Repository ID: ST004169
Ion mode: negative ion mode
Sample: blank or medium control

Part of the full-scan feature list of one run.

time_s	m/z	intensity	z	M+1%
776	164.001	6.1e4	-	-
776	179.055	5.8e4	-	-
776	290.016	5.7e4	-	-
776	115.050	5.3e4	-	-
776	241.047	5.2e4	-	-
776	261.028	4.6e4	-	-
778	155.992	7.1e4	-	-
778	183.101	6.4e4	-	-
778	208.038	4.7e4	-	-
778	237.004	4.5e4	-	-
778	125.004	4.1e4	-	-
780	156.102	7.0e4	-	-
782	141.936	8.1e4	-	-
782	301.010	5.7e4	-	-
782	160.948	5.1e4	-	-
784	149.987	1.2e5	-	-
784	183.999	8.2e4	-	-
784	269.247	6.7e4	-	-
784	149.008	6.1e4	-	-
784	114.935	5.9e4	-	-
784	139.050	4.6e4	-	-
786	208.015	1.0e5	-	-
786	79.955	6.2e4	-	-
786	216.999	5.7e4	-	-
786	153.029	5.2e4	-	-
788	266.021	7.4e4	-	-
788	201.112	6.0e4	-	-
788	126.018	5.2e4	-	-
788	189.004	4.9e4	-	-
790	124.993	1.0e5	-	-
792	129.029	6.7e4	-	-
792	133.086	5.6e4	-	-
792	343.032	5.3e4	-	-
792	381.201	5.0e4	-	-
794	183.030	5.9e4	-	-
794	330.027	4.5e4	-	-
794	126.008	3.7e4	-	-
794	94.028	3.5e4	-	-
796	208.016	8.4e4	-	-
796	278.014	7.1e4	-	-
796	278.042	5.5e4	-	-
796	231.999	5.4e4	-	-
796	253.216	4.5e4	-	-
796	180.988	3.6e4	-	-
798	225.024	5.0e4	-	-
798	254.042	3.8e4	-	-
800	368.035	5.5e4	-	-
800	92.024	5.0e4	-	-
800	356.063	4.9e4	-	-
800	260.041	4.4e4	-	-
800	197.030	4.0e4	-	-
802	238.107	7.2e4	-	-
802	293.053	6.1e4	-	-
802	198.013	5.6e4	-	-
802	154.049	4.9e4	-	-
802	154.958	4.3e4	-	-
802	255.026	4.3e4	-	-
804	204.017	1.1e5	-	-
804	124.002	5.4e4	-	-
804	163.060	5.3e4	-	-
804	122.966	4.7e4	-	-
804	83.993	4.1e4	-	-
806	136.008	1.3e5	-	-
806	205.158	5.8e4	-	-
806	208.044	5.0e4	-	-
806	227.164	4.7e4	-	-
806	221.020	4.2e4	-	-
806	174.505	4.0e4	-	-
808	87.027	5.1e4	-	-
808	257.238	4.0e4	-	-
810	188.938	6.6e4	-	-
810	133.064	5.8e4	-	-
810	149.008	5.4e4	-	-
810	97.039	5.0e4	-	-
810	246.929	4.0e4	-	-
812	93.000	5.8e4	-	-
812	112.014	5.3e4	-	-
812	189.023	4.2e4	-	-
814	155.070	7.2e4	-	-
816	229.047	6.2e4	-	-
816	305.032	6.1e4	-	-
816	183.998	5.2e4	-	-
818	112.998	7.6e4	-	-
818	112.050	5.9e4	-	-
818	153.029	5.8e4	-	-
818	159.001	5.8e4	-	-
818	240.999	5.2e4	-	-
818	201.112	4.8e4	-	-
818	266.042	4.7e4	-	-
818	309.027	3.9e4	-	-
818	187.133	3.8e4	-	-
820	92.024	7.6e4	-	-
820	155.992	6.2e4	-	-
820	120.019	5.6e4	-	-
820	170.959	5.2e4	-	-
820	124.002	5.1e4	-	-
820	330.027	4.8e4	-	-
820	154.958	4.2e4	-	-
820	351.028	4.0e4	-	-
822	124.993	9.1e4	-	-
822	83.012	7.6e4	-	-
822	173.514	6.0e4	-	-
822	108.044	4.1e4	-	-
824	178.024	7.2e4	-	-
824	333.027	5.0e4	-	-
824	297.152	4.8e4	-	-
824	173.044	4.2e4	-	-
824	356.063	4.0e4	-	-
827	250.947	9.5e4	-	-
827	82.028	7.4e4	-	-
827	125.096	5.7e4	-	-
827	172.104	4.9e4	-	-
827	76.969	4.8e4	-	-
827	154.946	3.4e4	-	-
828	118.007	5.9e4	-	-
828	208.044	5.6e4	-	-
828	222.028	5.2e4	-	-
828	273.088	4.1e4	-	-
830	129.029	7.0e4	-	-
830	115.050	5.0e4	-	-
830	147.018	4.0e4	-	-
832	172.014	6.5e4	-	-
834	265.147	7.4e4	-	-
834	116.042	5.4e4	-	-
836	305.032	7.4e4	-	-
836	240.999	4.8e4	-	-
836	221.020	4.3e4	-	-
839	328.924	1.3e5	-	-
839	208.015	9.5e4	-	-
839	112.050	5.4e4	-	-
839	328.021	4.4e4	-	-
839	286.020	4.1e4	-	-
839	195.003	3.5e4	-	-
841	135.002	7.2e4	-	-
841	168.101	5.7e4	-	-
841	211.036	5.3e4	-	-
841	181.023	4.9e4	-	-
841	227.164	4.6e4	-	-
841	290.015	4.2e4	-	-
841	205.035	3.3e4	-	-
843	149.987	1.0e5	-	-
843	124.993	9.9e4	-	-
843	277.183	6.8e4	-	-
843	266.021	6.8e4	-	-
843	128.966	5.1e4	-	-
843	150.054	4.8e4	-	-
845	246.929	4.4e4	-	-
845	181.998	4.0e4	-	-
847	71.012	4.5e4	-	-
849	173.044	4.3e4	-	-
851	125.002	8.4e4	-	-
851	133.085	5.6e4	-	-
851	153.090	5.2e4	-	-
851	254.918	5.2e4	-	-
851	243.025	4.3e4	-	-
851	212.015	4.2e4	-	-
851	260.042	4.0e4	-	-
853	194.019	1.2e5	-	-
853	293.053	5.2e4	-	-
853	187.133	4.8e4	-	-
853	196.934	3.6e4	-	-
855	396.024	4.9e4	-	-
855	198.013	4.6e4	-	-
857	260.873	7.6e4	-	-
857	118.941	7.4e4	-	-
857	158.924	5.5e4	-	-
857	228.999	4.8e4	-	-
857	112.022	4.7e4	-	-
859	118.007	6.8e4	-	-
859	134.034	6.5e4	-	-
859	149.008	5.2e4	-	-
859	377.016	5.0e4	-	-
859	127.050	4.9e4	-	-
859	170.959	4.4e4	-	-
859	253.019	4.2e4	-	-
861	205.158	6.2e4	-	-
861	170.017	6.0e4	-	-
861	206.030	5.5e4	-	-
861	237.090	4.8e4	-	-
861	156.101	4.5e4	-	-
861	142.022	3.9e4	-	-
863	136.008	1.3e5	-	-
863	201.112	6.0e4	-	-
863	97.039	5.0e4	-	-
863	220.146	4.9e4	-	-
863	133.050	3.5e4	-	-
865	155.106	1.0e5	-	-
865	186.932	9.1e4	-	-
865	124.993	8.3e4	-	-
865	140.964	5.6e4	-	-
867	305.032	6.3e4	-	-
867	118.040	4.3e4	-	-
867	210.025	3.5e4	-	-
869	125.096	6.0e4	-	-
869	124.001	5.3e4	-	-
869	277.030	5.2e4	-	-
871	235.010	1.0e5	-	-
871	163.060	5.3e4	-	-
871	223.055	4.0e4	-	-
871	120.019	3.8e4	-	-
873	134.960	5.7e4	-	-
873	185.028	4.6e4	-	-
875	136.947	1.3e5	-	-
875	110.071	5.6e4	-	-
875	234.157	4.1e4	-	-
875	189.023	3.7e4	-	-
877	318.856	1.2e5	-	-
877	125.002	6.4e4	-	-
877	225.004	5.8e4	-	-
877	279.232	5.0e4	-	-
877	273.088	4.3e4	-	-
877	154.049	3.5e4	-	-
877	166.024	3.5e4	-	-
879	224.929	7.3e4	-	-
879	177.091	5.5e4	-	-
881	149.987	9.8e4	-	-
881	208.015	9.6e4	-	-
881	107.049	6.0e4	-	-
881	154.958	5.9e4	-	-
881	189.004	3.9e4	-	-
881	172.014	3.6e4	-	-
881	199.036	3.3e4	-	-
883	266.042	4.9e4	-	-
883	253.011	3.7e4	-	-
885	136.008	1.3e5	-	-
885	118.007	5.5e4	-	-
885	165.054	4.2e4	-	-
885	309.027	3.2e4	-	-
885	221.020	3.1e4	-	-
885	257.239	3.0e4	-	-
887	283.048	6.2e4	-	-
887	208.016	6.1e4	-	-
887	155.070	5.1e4	-	-
889	124.002	5.1e4	-	-
889	128.966	4.3e4	-	-
889	170.017	4.0e4	-	-
891	119.000	5.1e4	-	-
891	225.024	4.6e4	-	-
893	222.028	4.9e4	-	-
893	116.042	3.4e4	-	-
895	79.955	5.0e4	-	-
895	158.942	4.3e4	-	-
895	241.047	3.6e4	-	-
897	118.007	5.5e4	-	-
897	210.050	3.4e4	-	-
900	226.925	4.1e4	-	-
900	133.086	4.1e4	-	-
902	71.012	5.0e4	-	-
902	154.049	3.8e4	-	-
904	290.901	7.7e4	-	-
904	83.993	3.4e4	-	-
906	118.007	5.0e4	-	-
906	162.029	4.8e4	-	-
908	204.912	7.2e4	-	-
908	277.183	5.9e4	-	-
908	297.152	5.6e4	-	-
908	265.147	5.2e4	-	-
908	170.959	5.2e4	-	-
908	196.934	5.0e4	-	-
908	242.175	4.7e4	-	-
908	180.007	3.7e4	-	-
910	87.027	6.3e4	-	-
910	305.032	4.2e4	-	-
910	159.001	3.8e4	-	-
910	225.024	3.6e4	-	-
912	149.987	9.5e4	-	-
912	149.009	5.3e4	-	-
912	90.026	4.6e4	-	-
912	99.044	4.5e4	-	-
912	338.053	3.3e4	-	-
914	214.061	6.4e4	-	-
914	368.054	4.8e4	-	-
914	202.012	4.1e4	-	-
914	271.227	3.5e4	-	-
914	351.028	3.4e4	-	-
916	111.007	4.9e4	-	-
916	172.096	4.4e4	-	-
916	257.238	4.1e4	-	-
916	189.004	3.2e4	-	-
918	141.936	7.1e4	-	-
918	167.008	5.5e4	-	-
920	246.929	6.6e4	-	-
920	325.021	5.1e4	-	-
920	100.987	3.7e4	-	-
922	262.906	8.1e4	-	-
922	124.002	5.1e4	-	-
922	170.017	5.0e4	-	-
924	136.019	1.3e5	-	-
924	312.010	5.8e4	-	-
924	125.096	5.2e4	-	-
924	116.981	4.6e4	-	-
924	172.014	3.6e4	-	-
926	178.933	9.0e4	-	-
926	251.024	5.6e4	-	-
926	115.050	5.3e4	-	-
926	126.018	5.1e4	-	-
926	228.999	5.0e4	-	-
926	172.105	4.8e4	-	-
926	195.007	4.6e4	-	-
926	328.021	3.2e4	-	-
928	118.007	6.0e4	-	-
928	71.012	4.9e4	-	-
930	208.044	5.9e4	-	-
930	192.004	5.8e4	-	-
930	187.060	3.7e4	-	-
932	145.122	6.9e4	-	-
932	177.988	4.7e4	-	-
932	266.042	4.3e4	-	-
932	153.091	4.1e4	-	-
932	88.047	3.6e4	-	-
932	207.999	3.3e4	-	-
934	134.034	6.7e4	-	-
934	297.152	5.9e4	-	-
934	305.032	4.0e4	-	-
934	147.001	3.9e4	-	-
934	119.024	3.7e4	-	-
934	278.014	3.6e4	-	-
936	330.027	4.4e4	-	-
936	112.014	4.0e4	-	-
936	168.065	3.6e4	-	-
936	83.993	3.1e4	-	-
938	107.049	5.2e4	-	-
938	277.030	4.0e4	-	-
940	136.008	1.6e5	-	-
940	244.905	1.2e5	-	-
940	160.060	4.8e4	-	-
942	160.948	9.1e4	-	-
942	440.858	6.9e4	-	-
942	312.913	6.7e4	-	-
942	108.044	5.8e4	-	-
942	206.030	4.6e4	-	-
942	124.050	4.4e4	-	-
942	247.523	4.2e4	-	-
942	212.015	4.1e4	-	-
942	231.005	3.2e4	-	-
944	98.965	1.5e5	-	-
944	294.903	1.4e5	-	-
944	124.000	1.1e5	-	-
944	140.977	1.1e5	-	-
944	206.949	9.6e4	-	-
944	310.876	9.4e4	-	-
944	272.921	7.6e4	-	-
944	185.028	7.2e4	-	-
944	350.868	6.5e4	-	-
944	416.840	6.3e4	-	-
944	506.829	5.8e4	-	-
944	328.878	5.6e4	-	-
944	134.960	5.1e4	-	-
944	324.037	4.9e4	-	-
944	202.951	4.9e4	-	-
944	142.022	4.5e4	-	-
944	168.040	4.0e4	-	-
944	293.053	3.6e4	-	-
944	278.042	3.5e4	-	-
946	136.019	1.4e5	-	-
946	125.002	8.4e4	-	-
946	118.007	7.8e4	-	-
946	112.050	6.2e4	-	-
946	160.075	5.0e4	-	-
946	172.096	4.9e4	-	-
946	162.029	4.2e4	-	-
948	124.001	5.1e4	-	-
948	215.020	5.1e4	-	-
950	150.000	1.2e5	-	-
950	114.935	6.9e4	-	-
950	179.055	5.6e4	-	-
950	110.006	5.3e4	-	-
950	87.027	3.9e4	-	-
950	152.045	3.8e4	-	-
952	124.993	7.6e4	-	-
952	180.988	4.8e4	-	-
952	241.047	4.7e4	-	-
952	301.031	4.4e4	-	-
952	254.004	3.7e4	-	-
954	132.055	9.9e4	-	-
954	107.035	8.2e4	-	-
954	290.901	6.1e4	-	-
954	173.044	5.9e4	-	-
954	76.969	5.6e4	-	-
954	220.010	5.3e4	-	-
954	155.992	4.5e4	-	-
954	166.060	3.5e4	-	-
954	200.956	2.9e4	-	-
956	266.021	5.0e4	-	-
956	265.147	4.6e4	-	-
956	249.015	4.1e4	-	-
956	330.893	3.9e4	-	-
958	122.992	9.2e4	-	-
958	111.936	8.9e4	-	-
958	331.021	6.2e4	-	-
958	126.008	4.0e4	-	-
958	288.026	4.0e4	-	-
958	163.038	2.8e4	-	-
960	138.942	6.0e4	-	-
960	181.024	3.9e4	-	-
960	141.029	3.2e4	-	-
962	138.939	7.2e4	-	-
962	183.030	5.1e4	-	-
962	166.992	3.2e4	-	-
964	150.000	1.2e5	-	-
